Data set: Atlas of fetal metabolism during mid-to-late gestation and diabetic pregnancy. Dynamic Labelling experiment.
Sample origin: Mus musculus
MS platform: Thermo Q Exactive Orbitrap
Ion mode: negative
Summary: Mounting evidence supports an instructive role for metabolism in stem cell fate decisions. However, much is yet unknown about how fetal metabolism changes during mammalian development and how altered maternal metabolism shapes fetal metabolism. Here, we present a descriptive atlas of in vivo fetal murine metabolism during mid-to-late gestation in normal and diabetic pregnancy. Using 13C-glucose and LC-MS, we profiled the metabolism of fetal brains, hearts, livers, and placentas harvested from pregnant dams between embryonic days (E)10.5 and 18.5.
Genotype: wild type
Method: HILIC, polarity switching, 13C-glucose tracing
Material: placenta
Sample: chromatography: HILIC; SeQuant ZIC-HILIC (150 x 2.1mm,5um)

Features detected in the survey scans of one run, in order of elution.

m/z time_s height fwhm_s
173.1171 19 7.4e3 36
258.9090 23 6.0e3 23
128.0703 23 6.0e3 17
328.1671 29 1.5e4 56
94.9237 29 9.1e3 27
186.9647 29 7.6e3 43
435.0992 32 7.2e3 23
171.8303 32 6.3e3 23
208.9335 35 5.7e4 56
246.8971 35 8.2e3 23
100.9246 35 7.7e3 26
94.0285 35 7.0e3 69
197.1535 35 6.1e3 27
210.9305 39 2.7e4 63
288.9083 39 9.8e3 30
247.1366 39 8.6e3 73
239.0916 39 8.5e3 30
382.2056 39 8.2e3 43
314.9044 39 7.2e3 13
413.0555 39 6.2e3 13
136.8615 42 7.0e3 20
282.0976 45 7.2e3 26
132.9279 49 7.5e3 43
207.1016 49 7.4e3 46
130.0940 49 7.0e3 26
183.1377 49 6.8e3 23
127.8959 52 7.8e3 63
237.0759 52 6.7e3 26
144.0652 52 6.0e3 17
282.8991 55 7.9e3 46
217.0419 55 7.2e3 46
361.1847 59 8.4e3 36
95.9843 59 8.2e3 23
417.9741 59 7.2e3 23
231.0201 59 6.5e3 23
387.0004 62 8.6e3 36
424.8682 62 6.5e3 30
573.9813 62 6.4e3 43
336.9845 66 6.9e3 59
174.9534 69 1.4e4 59
462.8531 69 9.3e3 56
595.9626 69 9.2e3 36
393.0313 69 8.2e3 66
338.8940 69 7.7e3 46
394.1526 69 7.5e3 36
330.1703 69 6.9e3 43
282.0977 69 6.8e3 26
166.0472 72 2.4e4 23
254.9058 72 9.3e3 40
531.9819 72 8.6e3 53
208.0416 72 8.2e3 40
288.0570 72 7.8e3 23
398.0198 72 7.0e3 26
240.8700 75 9.0e3 20
85.9982 75 8.5e3 36
78.9655 75 7.2e3 66
141.0015 79 1.0e4 63
314.8862 79 8.9e3 53
316.1391 79 7.7e3 26
94.9761 79 7.7e3 50
201.1121 79 6.9e3 30
154.9460 82 1.6e5 59
343.0623 82 2.5e4 36
173.9561 82 2.1e4 53
411.0884 82 1.1e4 59
490.9933 82 8.6e3 50
540.8301 82 8.5e3 26
156.9537 82 8.0e3 43
551.9557 82 7.5e3 23
514.0139 82 7.1e3 50
155.9456 85 1.7e4 46
156.9428 85 9.7e3 40
357.8830 85 7.9e3 40
92.0240 85 7.7e3 33
94.9824 85 7.6e3 63
232.9236 88 5.3e4 86
812.5407 98 2.1e5 12
837.5449 98 1.8e5 15
390.1947 101 2.2e5 11
772.5246 101 1.4e5 12
187.0962 101 1.1e5 9
751.5448 101 7.4e4 21
572.4799 104 2.2e5 8
223.0273 104 2.0e5 18
93.6182 104 1.8e5 8
408.2047 104 1.7e5 11
241.1797 104 1.5e5 14
891.5566 104 1.3e5 11
336.3261 104 1.2e5 17
386.1810 104 1.0e5 21
235.1695 104 8.2e4 24
90.9517 104 8.0e4 11
169.0857 104 6.5e4 37
210.1488 107 2.1e5 14
826.5587 107 1.8e5 24
324.2167 107 1.8e5 11
241.0715 107 1.7e5 18
182.1536 107 1.5e5 11
269.1390 107 1.2e5 14
145.0492 107 1.2e5 17
261.1490 107 1.1e5 24
852.5741 107 9.7e4 18
695.4634 107 9.2e4 14
221.1536 107 9.0e4 17
136.8903 107 7.9e4 21
253.1437 110 1.5e5 12
156.1016 110 1.3e5 30
614.4534 110 1.2e5 12
326.2324 110 1.1e5 14
854.5883 110 9.6e4 21
96.7333 110 6.7e4 21
155.1064 113 2.1e5 18
498.2875 113 2.0e5 12
221.0810 113 1.6e5 13
896.5969 113 1.3e5 24
196.1330 113 1.1e5 13
380.2198 113 6.7e4 13
113.0594 113 5.3e4 74
791.5899 113 5.1e4 13
111.0438 113 4.7e4 43
84.9527 113 3.9e4 13
200.1280 116 2.1e5 21
568.3600 116 2.1e5 13
99.0437 116 1.2e5 16
419.2557 116 1.0e5 27
155.0699 116 9.3e4 18
363.2160 116 8.2e4 10
185.1169 116 6.6e4 37
873.6664 116 5.6e4 16
227.1278 116 5.4e4 19
241.1074 116 4.9e4 16
344.2432 116 3.9e4 13
225.1849 119 2.2e5 18
381.2027 119 8.4e4 16
417.1784 119 5.8e4 16
823.5857 119 5.3e4 16
107.0488 119 4.8e4 32
328.1677 119 4.6e4 16
114.9348 119 4.0e4 16
102.0547 122 1.3e5 16
136.0390 122 1.1e5 10
145.0856 122 5.0e4 10
269.1027 122 4.0e4 19
185.0443 122 2.8e4 52
347.2217 125 2.1e5 13
215.0914 125 1.1e5 10
157.0856 125 9.3e4 85
483.1148 125 7.3e4 16
199.0964 125 6.8e4 19
183.1014 125 6.6e4 16
185.0806 125 6.1e4 42
187.0964 125 6.0e4 16
213.0761 125 5.3e4 26
327.1343 125 4.4e4 16
149.0594 125 4.0e4 22
243.0865 125 3.1e4 39
145.1220 125 3.0e4 19
216.1231 129 1.8e5 9
215.1390 129 1.1e5 9
241.1185 129 8.7e4 9
206.0812 129 7.8e4 9
184.0967 129 4.9e4 13
170.0808 129 4.3e4 71
283.1177 129 3.3e4 13
231.0863 129 2.2e4 45
93.0331 132 2.2e5 16
246.0563 132 1.3e5 32
151.0386 132 9.6e4 32
196.0639 132 7.5e4 36
224.0119 132 5.9e4 19
137.0230 132 4.4e4 16
97.0281 132 3.9e4 23
167.0525 132 3.6e4 65
103.0386 132 2.6e4 16
141.9224 132 2.3e4 114
249.0873 132 2.1e4 39
226.1628 132 2.1e4 16
226.0088 132 1.6e4 16
169.0129 132 1.5e4 13
206.0456 135 1.3e5 155
248.0533 135 4.6e4 32
191.0564 135 3.5e4 39
122.9662 135 3.4e4 146
99.9244 135 2.9e4 139
290.0284 135 2.8e4 139
166.0625 135 1.5e4 107
358.1405 135 1.5e4 58
256.0854 135 1.3e4 111
192.1019 135 1.2e4 58
210.9305 138 4.7e4 26
142.0496 138 4.2e4 58
166.0455 138 3.3e4 16
227.0557 138 2.1e4 23
74.9894 138 1.7e4 107
273.0757 138 1.4e4 55
115.0386 142 1.6e5 26
208.9334 142 9.5e4 29
194.0481 142 5.0e4 26
312.0103 142 3.8e4 91
126.0004 142 3.4e4 29
